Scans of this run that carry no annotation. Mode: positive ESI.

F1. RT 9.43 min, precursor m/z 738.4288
**main peaks, > 20 %** 218.149 229.155 268.128 270.144 738.427
**other peaks, ≤ 20 %** 70.065 139.050 199.108 216.134 271.147 273.135 322.139 339.167 736.412

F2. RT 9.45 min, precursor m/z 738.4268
**main peaks, > 20 %** 199.108 216.134 218.150 229.155 268.129 270.144 736.412 738.426
**other peaks, ≤ 20 %** 70.065 139.049 197.093 198.123 269.132 337.151

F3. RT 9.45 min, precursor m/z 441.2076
**main peaks, > 20 %** 441.209
**other peaks, ≤ 20 %** 86.096 155.119 213.073 230.114 251.124

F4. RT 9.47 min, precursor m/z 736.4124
**main peaks, > 20 %** 199.108 216.134 268.129 736.412
**other peaks, ≤ 20 %** 128.070 139.051 141.066 182.081 197.092 198.124 217.139 269.132 270.144 337.151

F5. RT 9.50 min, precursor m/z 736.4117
**main peaks, > 20 %** 199.108 216.134 268.129 736.411
**other peaks, ≤ 20 %** 128.070 139.050 182.081 197.092 198.123 229.154 269.132 270.143 320.125 337.150

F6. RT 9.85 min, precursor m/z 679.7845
**main peaks, > 20 %** 230.113
**other peaks, ≤ 20 %** 70.065 183.149 213.087 231.116 330.065 337.223 493.129 521.124 679.784

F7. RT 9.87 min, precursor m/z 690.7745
**main peaks, > 20 %** 493.128 690.773
**other peaks, ≤ 20 %** 70.065 230.113 330.064 358.060 394.059 398.240 494.132 495.127 521.121 682.257 682.761 683.261

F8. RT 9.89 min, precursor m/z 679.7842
**main peaks, > 20 %** 230.113
**other peaks, ≤ 20 %** 70.065 133.061 183.149 213.087 231.116 330.064 337.223 493.128 521.123 679.783

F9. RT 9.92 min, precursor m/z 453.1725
**main peaks, > 20 %** 70.065 147.076 244.129 330.065 443.149 453.172
**other peaks, ≤ 20 %** 130.049 195.062 227.102 245.132 281.100 331.066 344.081 444.152

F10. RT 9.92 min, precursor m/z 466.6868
**main peaks, > 20 %** 330.065 443.149 466.687
**other peaks, ≤ 20 %** 70.065 229.153 244.129 261.006 331.067 332.061 344.081 358.059 444.156

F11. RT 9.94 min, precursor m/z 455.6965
**main peaks, > 20 %** 70.065 244.129 330.065 443.149
**other peaks, ≤ 20 %** 130.050 147.076 227.103 245.132 331.067 332.061 344.080 358.060 444.152 455.697

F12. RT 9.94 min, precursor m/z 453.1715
**main peaks, > 20 %** 70.065 244.129 330.065 443.149 453.172
**other peaks, ≤ 20 %** 130.050 147.076 227.103 245.131 281.099 331.068 332.063 344.081 358.059

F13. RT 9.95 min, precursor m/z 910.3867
**main peaks, > 20 %** 244.129 330.064 443.149 444.151 471.144 910.386
**other peaks, ≤ 20 %** 245.132 331.067 332.062 344.081 358.059 445.146 472.146 667.266

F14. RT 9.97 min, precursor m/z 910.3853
**main peaks, > 20 %** 244.129 330.065 443.149 471.143 910.386
**other peaks, ≤ 20 %** 245.132 331.067 332.062 344.080 358.059 444.151 445.146 472.148 667.265

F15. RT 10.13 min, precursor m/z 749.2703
**main peaks, > 20 %** 330.064 394.059 422.055 493.128 494.131 749.269
**other peaks, ≤ 20 %** 70.065 229.154 395.063 396.057 423.058 424.056 495.126 521.122

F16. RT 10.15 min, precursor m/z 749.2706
**main peaks, > 20 %** 330.064 394.059 422.055 493.129 494.132 749.269
**other peaks, ≤ 20 %** 70.065 229.154 331.067 395.063 396.056 423.059 495.127 521.123

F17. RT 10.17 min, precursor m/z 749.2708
**main peaks, > 20 %** 330.064 394.059 422.054 493.127 494.131 749.269
**other peaks, ≤ 20 %** 70.065 229.155 395.065 396.058 423.057 495.126 521.120

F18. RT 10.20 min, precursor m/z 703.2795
**main peaks, > 20 %** 230.113 289.978
**other peaks, ≤ 20 %** 70.065 183.149 213.087 229.154 231.118 337.224 491.110 519.107 678.775 679.278 679.777 680.277

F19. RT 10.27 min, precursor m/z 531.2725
**main peaks, > 20 %** 119.085
**other peaks, ≤ 20 %** 120.089 133.065 135.080 263.127 531.272

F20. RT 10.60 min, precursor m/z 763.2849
**main peaks, > 20 %** 344.081 394.060 422.055 507.143 508.145 763.287
**other peaks, ≤ 20 %** 70.065 229.154 261.006 395.064 423.059 509.143 535.135

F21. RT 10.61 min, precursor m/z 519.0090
**main peaks, > 20 %** 199.024 227.020 261.006
**other peaks, ≤ 20 %** 211.995 245.983 262.010 263.003 409.976 471.003

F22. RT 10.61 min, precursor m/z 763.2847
**main peaks, > 20 %** 344.080 394.060 422.055 507.143 508.148 763.285
**other peaks, ≤ 20 %** 70.065 229.154 395.062 396.055 423.059 424.053 509.141 535.139

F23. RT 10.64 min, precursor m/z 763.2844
**main peaks, > 20 %** 344.080 394.059 422.055 507.143 508.147 763.285
**other peaks, ≤ 20 %** 70.065 229.155 392.277 395.061 423.058 424.051 509.141 535.140

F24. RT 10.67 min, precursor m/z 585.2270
**main peaks, > 20 %** 330.064 358.059 443.147 585.226
**other peaks, ≤ 20 %** 331.066 332.060 344.080 394.060 444.151 471.143 493.127 528.685 529.182 536.247

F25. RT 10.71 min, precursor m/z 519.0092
**main peaks, > 20 %** 199.024 227.020 261.006
**other peaks, ≤ 20 %** 211.996 213.003 245.984 262.009 263.004 409.976 452.993 471.003

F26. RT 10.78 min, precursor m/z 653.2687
**main peaks, > 20 %** 330.064 429.133 653.268
**other peaks, ≤ 20 %** 245.112 331.068 332.061 358.059 359.062 430.136 431.130 432.133 457.129 588.751

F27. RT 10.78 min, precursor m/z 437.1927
**main peaks, > 20 %** 437.192
**other peaks, ≤ 20 %** 70.029 159.076 350.231

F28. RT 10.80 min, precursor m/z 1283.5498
**main peaks, > 20 %** 457.128 583.324 827.430 1283.551
**other peaks, ≤ 20 %** 330.065 429.133 455.267 458.132 584.327 828.436 911.388 1039.446 1040.446 1041.448

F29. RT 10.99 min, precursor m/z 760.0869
**main peaks, > 20 %** 760.086
**other peaks, ≤ 20 %** 466.130 484.084 485.129 499.110 500.113 503.087 529.105 561.074 562.076 618.098 712.083

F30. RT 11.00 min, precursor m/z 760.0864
**main peaks, > 20 %** 499.110 760.088
**other peaks, ≤ 20 %** 465.122 466.131 485.130 501.091 503.087 529.104 531.084 561.077 590.099 618.092 632.108 712.087

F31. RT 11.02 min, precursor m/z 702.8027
**main peaks, > 20 %** 429.133 702.803
**other peaks, ≤ 20 %** 330.066 358.058 430.136 431.129 457.126 563.504

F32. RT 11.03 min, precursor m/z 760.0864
**main peaks, > 20 %** 760.087
**other peaks, ≤ 20 %** 466.128 485.133 499.111 500.112 503.089 529.104 561.076 562.082 590.101 618.094 632.111 665.086 712.085

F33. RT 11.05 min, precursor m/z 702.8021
**main peaks, > 20 %** 429.133 702.803
**other peaks, ≤ 20 %** 330.064 331.069 332.063 344.182 358.061 430.135 431.131 457.128 563.500 653.270 653.772 654.271

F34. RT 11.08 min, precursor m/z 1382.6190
**main peaks, > 20 %** 926.498 1039.445 1382.620
**other peaks, ≤ 20 %** 330.065 429.133 455.264 457.128 458.131 583.324 584.328 911.386 927.500 1040.448 1041.449

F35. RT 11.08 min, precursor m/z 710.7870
**main peaks, > 20 %** 710.786
**other peaks, ≤ 20 %** 330.063 429.133 661.254 661.753

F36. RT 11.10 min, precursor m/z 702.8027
**main peaks, > 20 %** 429.133 702.804
**other peaks, ≤ 20 %** 330.064 331.068 332.062 344.181 358.060 430.136 431.131 457.129 653.269 653.770 654.269

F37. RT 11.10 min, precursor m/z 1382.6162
**main peaks, > 20 %** 926.499 1382.620
**other peaks, ≤ 20 %** 330.065 429.133 455.265 457.128 472.241 583.324 584.327 911.386 927.502 1039.445 1040.449 1041.449

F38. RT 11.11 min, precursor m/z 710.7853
**main peaks, > 20 %** 710.786
**other peaks, ≤ 20 %** 261.008 330.065 429.133 457.128 661.252 661.750

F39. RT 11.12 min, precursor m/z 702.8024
**main peaks, > 20 %** 429.133 702.803
**other peaks, ≤ 20 %** 330.065 331.068 332.063 344.182 358.060 430.136 431.131 457.129 458.133 563.504 653.268 653.772

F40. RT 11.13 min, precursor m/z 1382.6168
**main peaks, > 20 %** 926.497 1382.620
**other peaks, ≤ 20 %** 330.065 429.134 455.265 457.129 458.133 583.325 584.327 911.388 927.500 1039.445 1040.448 1041.448

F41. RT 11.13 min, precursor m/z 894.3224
**main peaks, > 20 %** 378.065 406.060 491.150 492.152 894.324
**other peaks, ≤ 20 %** 233.128 261.124 279.134 344.081 379.068 407.063 493.147 519.144 520.149

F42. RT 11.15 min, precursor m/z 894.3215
**main peaks, > 20 %** 378.065 406.060 491.149 492.152 894.323
**other peaks, ≤ 20 %** 233.128 261.123 279.133 344.081 379.067 407.062 493.147 519.144 520.147

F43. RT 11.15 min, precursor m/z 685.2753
**main peaks, > 20 %** 330.065 344.081 358.060 443.149 444.151 685.276
**other peaks, ≤ 20 %** 70.065 215.138 331.067 332.062 345.085 429.135 445.146 471.146

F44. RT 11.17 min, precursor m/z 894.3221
**main peaks, > 20 %** 233.128 378.064 406.059 491.148 492.151 894.321
**other peaks, ≤ 20 %** 261.122 279.134 344.080 379.065 380.064 407.064 493.148 519.144

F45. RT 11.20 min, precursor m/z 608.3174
**main peaks, > 20 %** 70.029 139.049 452.264
**other peaks, ≤ 20 %** 84.043 95.085 208.070 337.238 348.252 406.262 453.267

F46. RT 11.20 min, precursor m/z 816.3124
**main peaks, > 20 %** 263.138 330.064 360.191 429.133 430.135 816.312
**other peaks, ≤ 20 %** 70.065 264.142 331.067 332.063 358.060 361.194 431.129 457.127

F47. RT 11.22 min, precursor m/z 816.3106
**main peaks, > 20 %** 263.138 330.064 360.191 429.133 430.136 816.311
**other peaks, ≤ 20 %** 70.065 126.054 264.143 331.068 358.060 361.196 431.131 457.130

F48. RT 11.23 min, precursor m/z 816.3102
**main peaks, > 20 %** 263.138 330.064 360.191 429.133 430.136 816.312
**other peaks, ≤ 20 %** 70.065 264.142 331.068 332.061 358.060 361.195 431.130 457.128

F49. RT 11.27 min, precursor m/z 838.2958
**main peaks, > 20 %** 229.155 838.293
**other peaks, ≤ 20 %** 183.148 211.142 374.161 382.173 402.157 439.290 481.241 612.294 691.225

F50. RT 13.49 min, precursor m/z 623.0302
**main peaks, > 20 %** 331.955 351.959 393.971 413.977 455.987 475.994 477.989 540.006 558.018 623.033
**other peaks, ≤ 20 %** 289.944

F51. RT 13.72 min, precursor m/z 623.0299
**main peaks, > 20 %** 331.953 351.961 393.969 413.977 455.990 475.990 477.988 540.004 558.015 623.031

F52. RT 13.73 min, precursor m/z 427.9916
**main peaks, > 20 %** 199.024 211.996 227.019 261.006
**other peaks, ≤ 20 %** 171.029 200.027 213.002 214.010 228.022 245.983 262.010 263.003

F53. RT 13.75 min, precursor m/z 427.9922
**main peaks, > 20 %** 199.024 227.019 261.006
**other peaks, ≤ 20 %** 171.029 200.027 211.995 213.002 214.011 245.983 262.009 263.003

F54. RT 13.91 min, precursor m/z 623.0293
**main peaks, > 20 %** 331.953 393.971 413.975 415.971 455.984 475.993 477.992 540.006 558.015 623.031

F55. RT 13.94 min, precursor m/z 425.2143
**main peaks, > 20 %** 425.215
**other peaks, ≤ 20 %** 365.190

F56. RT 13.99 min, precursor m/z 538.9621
**main peaks, > 20 %** 199.024 211.996 227.019 245.983 261.007 277.956 290.962 538.962
**other peaks, ≤ 20 %** 213.001 231.968 244.975 260.918 292.979 444.971

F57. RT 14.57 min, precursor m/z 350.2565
**main peaks, > 20 %** 112.028 131.002 223.048 231.144 295.195 313.208 331.218 350.258
**other peaks, ≤ 20 %** 149.012

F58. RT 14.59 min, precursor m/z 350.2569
**main peaks, > 20 %** 112.028 131.002 223.048 231.142 295.193 313.205 350.257
**other peaks, ≤ 20 %** 75.010 90.015 112.991 121.032 149.012 331.215

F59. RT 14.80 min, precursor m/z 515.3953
**main peaks, > 20 %** 112.028 223.049 231.142 350.257 350.759 515.395
**other peaks, ≤ 20 %** 85.101 95.085 131.001 295.193 313.205 331.215 351.261 387.241

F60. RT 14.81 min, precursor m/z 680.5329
**main peaks, > 20 %** 350.258 353.266
**other peaks, ≤ 20 %** 231.143 350.759 351.261 354.269 515.395 515.897 516.399

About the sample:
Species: Burkholderia
Mass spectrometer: impact
Extract: solid-phase extraction
Medium: LB
Time: 24 h
Strain: Burkholderia cenocepacia J2315
Title: Burkholderia trimethoprim LB
MassIVE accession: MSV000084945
